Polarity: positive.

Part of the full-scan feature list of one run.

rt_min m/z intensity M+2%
0.73 184.956 1.7e2 -
0.73 299.889 1.3e2 -
0.76 322.848 4.0e2 -
0.77 526.718 3.3e2 -
0.78 274.863 3.3e2 -
0.78 460.737 2.9e2 -
0.78 442.767 2.4e2 -
0.78 190.909 1.2e2 -
0.78 276.863 9.7e1 -
0.79 380.744 4.7e2 -
0.79 632.601 3.5e2 -
0.79 718.550 2.3e2 -
0.79 800.506 2.2e2 -
0.79 702.570 1.5e2 -
0.79 618.620 1.3e2 -
0.79 291.840 1.3e2 -
0.79 294.833 1.1e2 -
0.79 290.831 2.7e3 -
0.79 206.874 1.6e3 -
0.79 122.925 1.0e3 -
0.79 292.833 1.0e3 -
0.79 542.689 7.3e2 -
0.79 458.737 6.0e2 -
0.79 208.880 5.3e2 -
0.79 544.688 3.8e2 -
0.79 124.925 2.1e2 -
0.79 784.526 1.6e2 -
0.81 112.899 5.8e2 -
0.81 208.967 5.2e2 -
0.82 222.982 6.1e2 -
0.82 175.117 3.6e2 -
0.82 204.866 2.2e2 -
0.83 185.029 9.4e2 -
0.83 171.015 9.8e1 -
0.85 147.075 4.3e2 -
0.85 174.892 1.6e2 -
0.85 258.103 1.4e2 -
0.85 130.047 6.2e2 -
0.85 102.059 1.7e2 -
0.85 149.064 8.5e1 -
0.86 104.074 1.6e2 -
0.86 215.014 1.3e2 -
0.87 219.020 2.5e2 -
0.89 455.085 6.4e2 -
0.90 138.053 4.3e2 -
0.91 116.071 3.8e2 -
0.92 543.089 1.5e3 -
0.92 335.048 4.1e2 -
0.92 363.050 3.5e2 -
0.92 343.106 3.0e2 -
0.92 652.180 1.0e2 -
0.93 348.049 9.4e2 -
0.93 325.094 7.0e2 -
0.93 705.128 4.9e2 -
0.93 276.108 4.2e2 -
0.93 127.040 3.3e2 -
0.93 145.050 2.0e2 -
0.93 685.188 1.6e2 -
0.93 867.167 1.6e2 -
0.93 1047.204 1.5e2 -
0.93 277.101 1.4e2 -
0.93 123.056 1.3e2 -
0.93 163.060 1.3e2 -
0.93 161.091 1.0e2 -
0.93 1209.257 8.3e1 -
0.93 136.063 7.7e1 -
0.94 490.143 4.4e2 -
0.94 503.175 1.6e2 -
0.94 349.058 1.4e2 -
0.94 484.083 1.0e2 -
0.94 1408.290 8.9e1 -
0.94 174.074 8.1e1 -
0.95 381.040 3.6e3 -
0.95 382.054 1.3e3 -
0.95 383.055 1.1e3 -
0.95 365.083 6.3e2 -
0.95 1065.214 2.6e2 -
0.95 707.155 1.6e2 -
0.95 696.166 8.5e1 -
0.95 1749.863 8.5e1 -
0.95 462.155 8.2e1 -
0.95 381.626 7.9e1 -
0.96 723.136 6.1e2 -
0.96 460.171 4.5e2 -
0.96 263.005 4.3e2 -
0.96 476.131 1.6e2 -
0.96 725.140 1.0e2 -
0.96 613.108 8.4e1 -
0.96 277.019 2.3e2 -
0.96 738.088 8.4e1 -
0.97 118.088 3.0e2 -
0.97 277.022 1.8e2 -
0.97 797.064 1.2e2 -
0.97 1201.118 8.7e1 -
0.97 134.046 7.9e1 -
0.98 242.981 3.8e2 -
0.98 623.019 1.3e2 -
0.98 585.065 7.6e1 -
1.00 516.969 1.7e2 -
1.00 859.052 1.6e2 -
1.17 263.008 1.9e2 -
1.23 276.111 9.7e1 -
1.32 118.089 2.4e2 -
1.33 348.047 1.1e3 -
1.33 484.080 3.0e2 -
1.33 277.020 1.6e2 -
1.33 146.094 1.0e2 -
1.34 364.043 1.2e2 -
1.34 219.097 7.8e1 -
1.34 185.005 8.1e1 -
1.43 150.058 1.8e2 11
1.43 133.034 1.2e2 -
1.50 242.982 2.3e2 13
1.50 169.012 2.1e2 -
1.52 129.020 1.8e2 -
1.52 139.003 1.7e2 -
1.52 393.961 1.6e2 -
1.52 437.945 1.4e2 -
1.52 438.953 1.3e2 -
1.52 409.001 8.4e1 -
1.54 337.072 1.5e2 -
1.63 130.051 8.2e1 -
1.80 123.045 3.1e2 -
1.81 643.119 4.0e2 -
1.81 514.090 1.1e2 -
1.82 322.067 4.6e2 -
1.82 130.052 1.2e2 -
1.83 332.116 2.4e2 -
1.84 113.037 8.1e1 -
1.84 229.149 7.8e1 -
1.88 165.051 4.1e2 -
1.89 613.111 6.8e2 18
1.89 182.075 6.1e2 -
1.89 307.062 6.0e2 -
1.89 136.076 2.2e2 -
1.89 307.568 1.9e2 -
1.89 308.069 1.4e2 -
1.89 407.974 9.1e1 -
1.89 183.082 8.9e1 -
1.89 130.050 7.9e1 -
1.89 269.148 7.7e1 -
1.89 101.026 1.7e2 -
1.89 346.039 1.5e2 -
1.89 355.058 8.9e1 -
1.93 170.042 1.0e2 -
1.95 348.055 2.9e2 -
1.98 269.096 4.5e2 -
1.98 136.062 3.4e2 -
2.05 132.099 5.4e2 -
2.05 152.056 1.6e2 -
2.05 284.087 8.9e1 -
2.11 346.096 1.9e2 -
2.16 229.145 1.4e2 -
2.17 229.149 1.3e2 -
2.30 538.089 7.7e1 -
2.44 158.961 8.1e1 -
2.46 247.118 1.1e2 -
2.55 167.089 1.8e2 -
2.55 121.086 1.0e2 -
2.56 120.080 5.4e2 -
2.64 384.097 1.9e2 -
2.66 203.133 8.3e1 -
2.71 220.109 5.0e2 -
2.71 308.077 9.0e1 -
2.77 404.122 1.3e2 -
2.86 203.137 1.0e2 -
2.91 158.960 7.6e1 -
2.92 474.140 6.3e2 -
2.93 319.121 8.7e1 -
3.04 298.085 9.7e1 -
3.04 501.092 1.2e2 -
3.09 231.164 8.0e1 -
3.09 235.137 2.5e2 -
3.10 229.148 7.9e1 -
3.14 448.164 8.3e2 -
3.20 205.091 3.7e2 -
3.20 189.069 1.4e2 -
3.22 307.153 1.4e2 -
3.26 562.207 9.6e1 -
3.30 338.068 4.4e2 -
3.31 359.213 8.4e1 -
3.34 265.143 8.5e1 -
3.36 231.163 1.9e2 -
3.37 599.120 8.0e1 -
3.51 611.116 1.2e2 -
3.52 158.961 8.7e1 -
3.55 347.113 1.4e2 -
3.57 438.165 1.3e2 -
3.60 582.109 2.4e3 -
3.60 1161.182 2.4e2 -
3.60 563.097 1.5e2 -
3.60 580.094 1.5e2 -
3.60 613.088 1.0e2 -
3.60 608.062 9.0e1 -
3.64 438.163 1.3e2 -
3.64 177.051 1.8e2 -
3.67 449.081 1.6e2 -
3.68 467.090 1.1e2 -
3.70 401.141 8.1e1 -
3.71 743.145 8.0e1 -
3.76 408.156 2.2e2 -
3.77 265.146 8.1e1 -
3.79 1214.091 1.3e2 64
3.79 603.084 7.8e1 -
3.80 582.109 4.8e3 -
3.80 1741.263 4.2e2 40
3.80 1161.188 3.9e2 28
3.80 563.099 2.8e2 -
3.80 580.101 2.8e2 -
3.80 582.834 1.6e2 -
3.81 613.094 2.1e2 -
3.81 579.091 2.1e2 -
3.81 582.653 1.4e2 -
3.81 584.306 1.1e2 -
3.81 608.060 9.8e1 -
3.81 597.104 8.2e1 -
3.84 727.149 7.8e1 -
3.85 581.096 4.9e3 -
3.85 406.145 8.3e1 -
3.86 563.095 1.8e2 -
3.86 245.178 1.7e2 -
3.88 1145.191 1.1e2 -
3.89 547.102 1.8e2 -
3.90 565.105 4.2e3 14
3.90 233.077 1.5e2 -
3.92 612.118 4.2e3 9
3.92 449.081 3.0e2 -
3.92 1221.196 2.0e2 -
3.92 643.094 1.5e2 -
3.92 664.023 1.4e2 -
3.92 1275.114 1.2e2 -
3.92 633.094 7.8e1 -
3.93 610.110 2.2e2 -
3.93 665.029 1.5e2 -
3.93 609.095 1.3e2 -
3.93 612.682 1.1e2 -
3.94 515.101 8.9e1 -
3.97 757.150 7.9e1 -
3.97 727.148 2.5e2 -
3.97 422.133 1.6e2 -
3.99 291.162 1.0e2 -
4.00 355.047 2.3e2 -
4.00 596.128 1.1e2 -
4.01 337.033 1.2e3 -
4.02 209.149 9.3e1 -
4.03 652.752 1.1e2 -
4.05 587.091 1.0e2 -
4.06 566.111 5.1e3 8
4.06 547.102 5.1e2 -
4.06 1693.283 4.4e2 45
4.06 1130.200 2.1e2 -
4.06 566.822 1.7e2 -
4.06 1183.107 1.4e2 -
4.06 565.674 8.1e1 -
4.07 568.267 1.1e2 -
4.08 340.054 5.8e2 -
4.08 727.145 1.1e2 -
4.08 957.049 9.3e1 -
4.08 729.994 8.6e1 -
4.09 787.158 8.6e1 -
4.09 437.967 7.7e1 -
4.11 611.112 2.0e2 -
4.12 449.070 2.4e3 -
4.12 450.081 7.2e2 -
4.12 151.039 8.3e1 -
4.13 448.070 1.1e2 -
4.13 431.069 8.0e1 -
4.15 587.092 9.7e1 -
4.15 618.020 8.9e1 -
4.16 566.115 2.7e3 -
4.16 547.104 2.8e2 -
4.16 1129.203 1.1e2 -
4.22 634.177 8.2e1 -
4.22 158.962 7.8e1 -
4.29 596.125 4.0e3 8
4.29 433.084 4.1e2 -
4.29 648.031 1.9e2 -
4.29 649.033 1.8e2 -
4.29 1242.115 1.7e2 -
4.29 597.370 1.2e2 -
4.32 338.066 1.5e2 -
4.34 480.188 7.9e2 7
4.38 179.068 1.3e2 -
4.38 197.076 8.0e1 -
4.39 757.130 7.1e3 12
4.39 566.120 7.9e1 -
4.41 790.143 2.0e2 -
4.41 787.141 5.6e3 -
4.42 626.133 4.5e3 8
4.42 482.205 5.8e2 -
4.42 463.092 2.1e2 -
4.42 678.033 1.5e2 -
4.42 629.133 1.2e2 -
4.42 627.931 9.4e1 -
4.42 1303.152 9.1e1 -
4.42 819.132 7.6e1 -
4.43 679.043 1.3e2 -
4.44 678.045 1.2e2 -
4.45 535.104 6.3e2 -
4.46 480.189 6.2e2 -
4.50 482.206 4.0e2 -
4.52 801.159 1.3e2 -
4.52 683.089 1.6e3 -
4.52 653.087 2.0e2 -
4.53 596.129 9.7e1 -
4.54 279.157 1.1e2 -
4.56 433.085 5.1e2 -
4.57 496.188 8.3e1 -
4.59 787.144 1.4e2 -
4.62 347.149 1.3e2 -
4.62 370.223 9.2e1 -
4.63 339.054 2.6e2 -
4.64 669.118 1.7e2 -
4.65 503.154 8.1e2 -
4.65 311.113 2.4e2 -
4.65 593.105 2.0e2 -
4.65 341.120 1.9e2 -
4.65 323.111 1.8e2 -
4.65 520.158 1.1e2 -
4.66 757.133 4.4e2 -
4.68 787.142 1.6e2 -
4.68 147.045 1.2e2 -
4.68 147.043 1.2e2 -
4.69 331.134 1.5e2 -
4.71 463.091 5.5e2 -
4.73 449.080 3.8e2 -
4.74 655.131 8.1e1 -
4.77 321.044 1.7e2 -
4.77 479.085 1.6e2 -
4.84 854.058 7.6e1 -
4.85 802.159 4.2e3 8
4.85 177.051 8.8e1 -
4.85 855.072 8.1e1 -
4.85 741.140 4.9e3 11
4.85 744.160 1.5e2 -
4.86 493.097 9.1e2 -
4.86 331.062 9.0e2 -
4.87 771.127 1.1e4 -
4.87 772.151 5.1e3 8
4.88 825.061 1.1e2 -
4.88 824.052 9.8e1 -
4.88 793.130 8.8e1 -
4.90 385.108 1.0e2 -
4.91 655.135 5.4e2 -
4.91 509.094 8.6e1 -
4.94 515.119 1.7e2 -
4.94 207.061 7.6e1 -
4.96 567.127 8.9e1 -
4.97 182.189 7.7e1 -
5.00 671.137 1.3e2 -
5.03 639.140 1.9e3 9
5.06 655.137 9.5e1 -
5.07 609.136 1.4e2 -
5.08 509.087 1.0e2 -
5.09 577.110 7.9e2 -
5.09 347.058 1.1e2 -
5.12 625.126 6.8e2 -
5.12 447.151 1.1e2 -
5.12 741.138 7.1e2 12
5.12 317.013 1.6e2 -
5.13 595.118 9.3e1 -
5.16 801.153 2.3e2 25
5.17 771.150 7.6e2 13
5.17 639.147 8.5e1 -
5.22 209.150 8.3e1 -
5.23 353.066 3.9e2 -
5.25 859.117 1.3e3 16
5.25 158.961 1.1e2 -
5.29 494.092 2.2e3 -
5.29 985.172 1.9e3 17
5.29 495.108 7.0e2 -
5.29 1038.077 1.4e2 33
5.29 331.065 1.3e2 -
5.29 830.117 8.1e1 -
5.30 492.089 1.5e2 -
5.32 463.091 4.8e2 -
5.32 829.111 1.7e2 -
5.33 214.174 2.6e2 -
5.34 845.140 1.1e2 -
5.34 507.079 1.4e2 -
5.35 133.103 9.3e1 -
5.36 191.138 9.5e1 -
5.36 393.164 7.9e1 -
5.39 835.186 9.1e1 -
5.50 831.160 4.8e2 -
5.51 493.100 8.5e2 -
5.52 745.137 2.1e2 -
5.53 689.151 9.3e2 11
5.53 719.159 7.3e2 15
5.53 515.116 2.5e2 -
5.53 754.193 1.2e2 -
5.53 759.149 9.3e1 -
5.56 801.156 9.0e1 -
5.63 659.145 2.1e2 -
5.64 719.157 1.6e2 -
5.67 801.155 6.2e2 15
5.69 567.125 1.2e2 -
5.70 659.111 9.5e1 -
5.72 689.152 9.8e2 8
5.75 771.151 1.4e2 -
